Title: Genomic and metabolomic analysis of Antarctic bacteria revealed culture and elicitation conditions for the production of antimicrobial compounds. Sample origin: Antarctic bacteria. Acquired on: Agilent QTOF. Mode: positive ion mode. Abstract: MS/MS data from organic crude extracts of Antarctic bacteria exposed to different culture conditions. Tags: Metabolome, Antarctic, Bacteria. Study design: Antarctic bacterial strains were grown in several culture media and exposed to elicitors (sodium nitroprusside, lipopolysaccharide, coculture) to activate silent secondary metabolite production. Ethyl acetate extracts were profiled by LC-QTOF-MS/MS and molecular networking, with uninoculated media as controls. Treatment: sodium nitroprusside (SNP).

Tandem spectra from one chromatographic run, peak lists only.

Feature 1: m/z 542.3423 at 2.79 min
542.346:100 353.270:77 212.074:62 354.273:38 219.094:35 182.057:35 435.210:29 181.041:20 159.082:19 181.107:16 494.322:13 279.228:12

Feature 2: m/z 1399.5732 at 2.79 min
1399.572:100 1395.403:15 711.291:15 858.978:8 1358.323:3

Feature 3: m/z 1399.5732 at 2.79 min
1399.576:100 1381.038:10 797.304:6 539.212:4 1247.613:3

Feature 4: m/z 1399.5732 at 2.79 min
1399.575:100 828.508:21 709.448:17 281.099:14 799.308:12 625.270:10 883.367:9 518.240:7 1019.691:6

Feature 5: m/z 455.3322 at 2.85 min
455.334:100 270.122:1

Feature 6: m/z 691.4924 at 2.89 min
691.485:100 301.120:14 135.124:7 574.379:6 267.125:6 550.477:6 248.124:5 332.117:5 551.500:5 276.191:5 550.510:5 527.241:5 353.262:4 502.396:4 549.470:4 689.911:2 397.204:2 660.335:2

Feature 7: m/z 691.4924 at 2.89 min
691.490:100 57.068:18 597.826:15 96.053:14 350.930:11 467.341:10 171.005:9 269.154:8 200.071:8 292.202:8 661.421:7 290.101:7 573.370:7 301.122:6 575.474:6 391.317:6 251.078:6 240.065:6

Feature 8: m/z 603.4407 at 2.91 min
603.442:100 382.228:3 167.062:2 232.109:2 204.061:2 504.258:2 242.097:1 323.141:1 310.005:1 359.215:1 289.136:1 588.361:1 482.281:1 601.170:1 231.211:1

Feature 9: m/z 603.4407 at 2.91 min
603.440:100 136.071:7 515.292:6 62.981:6 282.276:5 199.161:4 274.144:4 493.339:4 127.034:4 298.100:4 404.342:4 221.109:3 561.427:3 324.296:3 234.196:3 437.207:3 136.045:2 360.278:2

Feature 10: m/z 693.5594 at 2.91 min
693.565:100 293.203:1 413.029:1

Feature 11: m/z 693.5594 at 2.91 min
693.564:100 363.165:2 89.057:2 136.072:2 142.138:1 285.126:1 150.054:1 341.164:1 542.516:1 427.297:1 334.084:1 57.034:1 277.182:1 670.684:1 306.113:1 433.222:1 315.201:1 637.333:1

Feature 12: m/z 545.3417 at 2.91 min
545.348:100 529.348:9 325.230:8 390.049:8 529.090:7 513.311:6 530.136:4 301.207:3 542.709:3 297.116:2 542.983:1 169.084:1

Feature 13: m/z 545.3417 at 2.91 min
545.343:100 303.197:12 371.284:11 183.072:10 121.060:7 186.070:7 217.157:6 109.022:6 347.981:5 267.118:5 245.085:4 405.259:4 233.111:4 460.941:4 343.230:3 488.302:2 234.123:1

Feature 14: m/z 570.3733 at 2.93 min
570.379:100 381.296:16 382.299:2 212.069:2 106.079:1 477.316:1 192.068:1 383.300:1

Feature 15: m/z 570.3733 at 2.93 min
381.295:100 212.066:100 135.098:28 382.306:25 192.059:24 192.103:21 367.210:20 183.108:17 357.200:15 182.061:13 183.066:13 214.075:9 165.168:9 87.047:8 107.081:7 428.308:7 383.128:7 213.069:7

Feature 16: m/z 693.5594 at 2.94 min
693.564:100 693.658:1 693.401:1 693.443:1 693.895:1

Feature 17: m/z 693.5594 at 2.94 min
693.564:100 646.253:1 539.230:1

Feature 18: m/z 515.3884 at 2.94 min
515.393:100 167.080:2 455.287:2 512.657:1 390.309:1 512.921:1 248.757:1

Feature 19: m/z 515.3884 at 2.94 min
515.392:100 321.242:2 415.030:2 55.018:1 83.007:1 86.097:1

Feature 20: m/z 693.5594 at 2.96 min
693.567:100 64.976:1

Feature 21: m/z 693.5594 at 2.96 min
693.564:100 223.125:2 257.127:1 304.115:1 320.148:1 366.190:1 677.260:1 642.388:1 439.324:1 425.184:1 689.131:1 109.102:1 177.085:1

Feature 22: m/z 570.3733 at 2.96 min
570.376:100 381.308:2 239.090:1 440.702:1

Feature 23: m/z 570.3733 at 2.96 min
381.291:100 212.076:78 234.112:71 151.041:52 382.297:52 172.076:52 380.807:40 439.302:39 541.341:35 234.065:28 381.863:25 240.097:18 319.671:18 359.208:9 483.383:5

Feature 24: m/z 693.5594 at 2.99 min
693.562:100 255.116:2 192.101:2 295.093:1 96.080:1 582.372:1 353.133:1 507.346:1 435.235:1 285.135:1 408.258:1 192.139:1 664.929:1 109.094:1 345.894:1

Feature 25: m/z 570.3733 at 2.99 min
570.381:100 381.300:30 212.073:28 273.152:15 105.069:15 191.087:14 419.347:13 430.260:13 70.069:12 317.142:11 312.308:10 339.214:10 311.294:9 554.378:9 181.110:7 205.105:7 209.066:6 542.846:5

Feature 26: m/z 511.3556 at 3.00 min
511.359:100 59.048:6 166.100:6 381.287:4 326.183:3 496.278:3 222.116:2 417.024:2 438.266:2 165.101:2 453.254:1 494.408:1 508.967:1 478.294:1 360.278:1 449.257:1

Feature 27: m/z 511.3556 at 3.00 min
511.357:100 494.315:6 495.247:4 341.299:4 480.255:4 165.102:3 275.118:3 379.260:3 412.259:3 195.118:2 195.840:2 327.202:2 197.073:2 412.299:2 75.052:2 495.361:1 139.034:1 236.099:1

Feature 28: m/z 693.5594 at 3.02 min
693.563:100 623.131:3 566.905:2 621.382:2 117.090:2 681.049:1 264.115:1 534.916:1 472.084:1

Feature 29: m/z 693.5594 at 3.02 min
693.561:100 651.409:3 457.314:3 441.152:3 653.459:2 440.157:2 529.388:2 675.430:2 304.119:1 676.454:1 677.417:1 423.076:1 362.191:1

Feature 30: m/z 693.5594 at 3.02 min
693.563:100 312.302:6 505.332:5 506.365:5 171.104:5 73.047:5 133.101:5 99.079:3 507.353:3 258.072:3 387.207:3 311.301:3 252.292:3 259.082:2 279.126:2 577.343:2 317.277:2 382.181:2

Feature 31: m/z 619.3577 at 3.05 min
619.364:100 391.151:2 111.044:1 499.296:1 249.118:1 143.041:1 121.071:1 150.130:1 287.187:1 99.041:1 229.085:1 271.090:1 410.203:1 337.204:1 246.074:1 97.093:1

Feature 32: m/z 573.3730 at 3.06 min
573.372:100 457.697:10 427.056:9 245.112:6 198.052:6 172.096:5 499.310:4 289.127:3 500.369:2 386.427:2 559.373:2

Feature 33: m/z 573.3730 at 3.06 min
353.263:100 226.048:63 354.266:57 411.296:37 558.372:24 201.880:21 557.417:18 502.336:15 397.267:15 313.264:14 235.045:13

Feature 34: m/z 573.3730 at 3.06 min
519.325:100 112.051:83 340.251:60 205.140:59 194.081:53 229.124:50 556.433:49 329.237:46 517.341:32 236.081:13

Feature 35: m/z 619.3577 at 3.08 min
619.365:100 512.313:16 601.383:12 392.215:9 354.267:7 379.165:6 587.523:4

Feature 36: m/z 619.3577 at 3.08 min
619.360:100 213.045:9 289.098:9 103.128:9 557.618:7 218.072:6 231.106:5 243.171:4 179.081:4 204.077:3 391.151:2

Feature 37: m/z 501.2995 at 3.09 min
501.298:100 376.324:21 496.865:19 239.968:14 487.202:11 461.373:9 112.074:7 142.093:5

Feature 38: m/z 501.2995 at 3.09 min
501.306:100 379.389:79 147.066:51 487.337:41 468.351:38 83.019:38 218.182:37 376.323:36 128.069:35 456.069:33 489.063:24 415.021:16 484.349:15 427.215:15 168.140:13 457.304:11 52.970:10 55.054:9

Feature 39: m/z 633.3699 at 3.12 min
633.376:100 617.470:9 510.367:7 278.139:5 520.359:4 188.081:4 421.215:3

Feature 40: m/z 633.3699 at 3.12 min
633.376:100 278.137:38 471.343:14 277.090:13 407.283:12 570.327:10 87.046:9 507.310:9 278.092:9 203.086:8 293.102:7 218.075:6 269.205:6 409.155:5 423.277:5 510.421:4 581.388:4 273.277:4

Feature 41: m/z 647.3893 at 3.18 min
647.390:100 527.337:11 392.148:5 327.246:5 56.087:4 563.838:4 123.066:4 321.237:4 353.095:3 474.452:1 619.473:1

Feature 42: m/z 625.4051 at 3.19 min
105.068:100 196.067:28 115.072:21 237.213:15 57.037:13 313.272:13 367.132:11 461.289:10 587.420:10 607.365:9 157.119:9 560.084:9 260.157:8 167.076:8 363.281:7 568.428:7 197.097:7 535.391:7

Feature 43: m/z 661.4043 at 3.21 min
661.409:100 659.591:1 657.691:1

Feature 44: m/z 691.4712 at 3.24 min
691.470:100 435.234:46 436.232:22 483.279:5 689.693:3 438.243:3 438.266:3 689.491:2 436.177:2 688.187:2

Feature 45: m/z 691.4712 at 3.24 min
435.237:100 436.237:36 476.436:8 437.245:7 408.244:7 453.268:7 249.182:6 502.334:5 517.348:5 338.169:5 438.257:4 116.049:4 691.472:4 638.381:3 221.104:3 274.172:3 453.231:3

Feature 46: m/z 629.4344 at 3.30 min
629.435:100 233.152:13 317.184:8 585.529:5 318.171:4 475.369:4 573.369:3 157.119:3 606.003:3 613.460:1 428.383:1

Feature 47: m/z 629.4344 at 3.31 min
629.436:100 57.070:12 163.144:7 274.109:6 181.069:5 586.132:5 317.167:4 265.213:4 381.296:3 209.125:3 410.279:3 198.049:3 231.196:3 565.368:3 402.293:2 313.272:2 265.195:1 387.295:1

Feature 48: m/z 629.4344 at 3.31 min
317.170:100 83.083:30 57.068:20 318.174:18 233.156:18 319.177:17 573.362:16 261.110:16 351.325:16 209.126:15 168.075:14 219.103:12 387.249:12 243.094:12 90.060:11 319.232:10 265.187:10 272.155:10

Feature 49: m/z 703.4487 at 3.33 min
703.454:100 159.079:1

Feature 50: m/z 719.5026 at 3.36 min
719.506:100 435.232:22 436.236:5 125.097:2 437.246:2 169.053:1 436.287:1 281.238:1 717.002:1 519.343:1 583.601:1 717.391:1 453.254:1

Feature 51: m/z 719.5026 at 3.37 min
719.506:100 435.236:85 436.235:14 453.240:4 437.236:3

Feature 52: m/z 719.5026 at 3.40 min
719.507:100 435.237:14 436.237:3 121.060:3 453.240:2 717.789:1 717.694:1 326.339:1 717.011:1

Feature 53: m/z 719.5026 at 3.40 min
719.507:100 435.233:57 436.241:11 379.159:5 453.247:5 86.097:3

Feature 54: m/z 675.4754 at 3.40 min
675.480:100 391.207:17 392.207:3 447.706:3 237.159:1 659.299:1 409.216:1 647.481:1 390.268:1 661.973:1 661.439:1 422.201:1 393.293:1

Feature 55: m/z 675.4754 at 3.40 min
675.479:100 391.208:72 392.210:15 392.150:5 281.243:4 409.215:4 336.227:3 658.446:3

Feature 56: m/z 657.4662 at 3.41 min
657.469:100 261.115:1

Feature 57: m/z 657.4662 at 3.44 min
657.466:100 496.297:3 601.403:3 247.173:2 317.163:2 197.074:2 341.317:2 602.426:1 274.149:1 655.547:1

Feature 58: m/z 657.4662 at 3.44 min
317.170:100 657.464:44 261.105:16 373.201:15 318.169:14 85.100:10 602.417:9 601.408:7 549.312:7 109.098:6 544.325:6 603.420:6 109.061:5 374.192:5 142.109:5 639.439:4 327.251:4 303.191:4

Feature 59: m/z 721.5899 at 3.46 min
721.598:100 294.178:1 338.966:1 585.404:1 262.141:1

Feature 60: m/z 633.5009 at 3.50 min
633.504:100 631.189:5 240.125:2 617.317:2 188.104:1 367.210:1 570.459:1 499.936:1 313.273:1 239.235:1 631.774:1

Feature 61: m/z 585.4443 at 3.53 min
585.446:100 461.380:2 341.298:1 138.088:1 462.397:1 582.738:1 265.962:1

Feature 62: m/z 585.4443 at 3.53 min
585.448:100 87.041:6 319.219:5 121.101:5 504.438:4 461.416:3 532.381:3 69.068:3 275.141:2 311.297:2 340.984:2 581.950:2 582.491:1 304.141:1 139.092:1 243.928:1

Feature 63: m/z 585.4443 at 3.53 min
585.449:100 260.122:44 238.065:28 72.077:27 297.332:24 329.213:23 121.095:23 138.089:20 474.319:19 518.388:19 446.330:19 71.083:19 123.078:17 311.300:17 209.139:15 96.048:14 163.113:14 471.311:14

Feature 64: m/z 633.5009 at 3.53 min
633.504:100 313.266:3 71.088:2 352.219:1 355.278:1 482.022:1 297.076:1 617.472:1 567.012:1 352.367:1 626.492:1 498.907:1 472.325:1 203.075:1

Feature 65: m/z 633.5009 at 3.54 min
633.505:100 321.241:5 177.121:4 335.272:3 71.083:3 95.083:2 364.997:2 86.095:2 134.089:2 137.082:2 401.386:1 293.208:1 220.101:1 323.266:1 283.265:1 87.042:1 274.167:1 169.088:1

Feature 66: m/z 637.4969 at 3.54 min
637.499:100 264.199:3 74.096:3 402.973:2 510.380:2 249.139:2 339.295:1 194.119:1 283.102:1 388.098:1 180.148:1 315.150:1 471.393:1 329.287:1 219.115:1 630.948:1 105.068:1 243.209:1

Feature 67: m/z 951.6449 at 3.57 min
951.648:100 695.408:11 883.266:5 909.471:4 826.812:3 696.402:3 949.669:3 613.090:2 884.758:2 767.555:2 650.061:2 728.500:1 919.861:1

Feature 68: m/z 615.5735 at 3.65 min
615.578:100 154.082:2 142.146:1 611.772:1 512.585:1 613.954:1

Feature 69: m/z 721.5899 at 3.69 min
721.594:100 396.234:1 438.284:1 464.140:1 541.475:1 397.252:1

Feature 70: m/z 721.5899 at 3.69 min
721.591:100 129.984:2 150.069:1 718.642:1 364.283:1 466.264:1 285.245:1 610.487:1 285.149:1 64.975:1 279.121:1 397.279:1 718.175:1 414.337:1 292.226:1 151.068:1

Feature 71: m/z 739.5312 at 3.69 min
133.074:100 611.460:60 266.949:48 135.986:42 605.905:35 736.604:34 520.175:19 431.926:16

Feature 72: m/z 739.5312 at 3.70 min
155.079:100 461.343:69 138.087:51 165.173:34 483.284:31 641.862:27 298.728:27 477.358:26 473.347:23 736.529:20 724.567:20 734.467:20 538.905:20 722.548:15 735.077:15 721.490:11

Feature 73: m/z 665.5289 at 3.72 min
665.535:100 633.445:1 299.236:1 393.673:1

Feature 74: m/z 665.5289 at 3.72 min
665.530:100 328.074:2 553.333:2 283.258:2 206.117:1 440.194:1 171.100:1 551.322:1 329.075:1 279.257:1 184.170:1 497.302:1 276.709:1 311.270:1 248.155:1 496.393:1
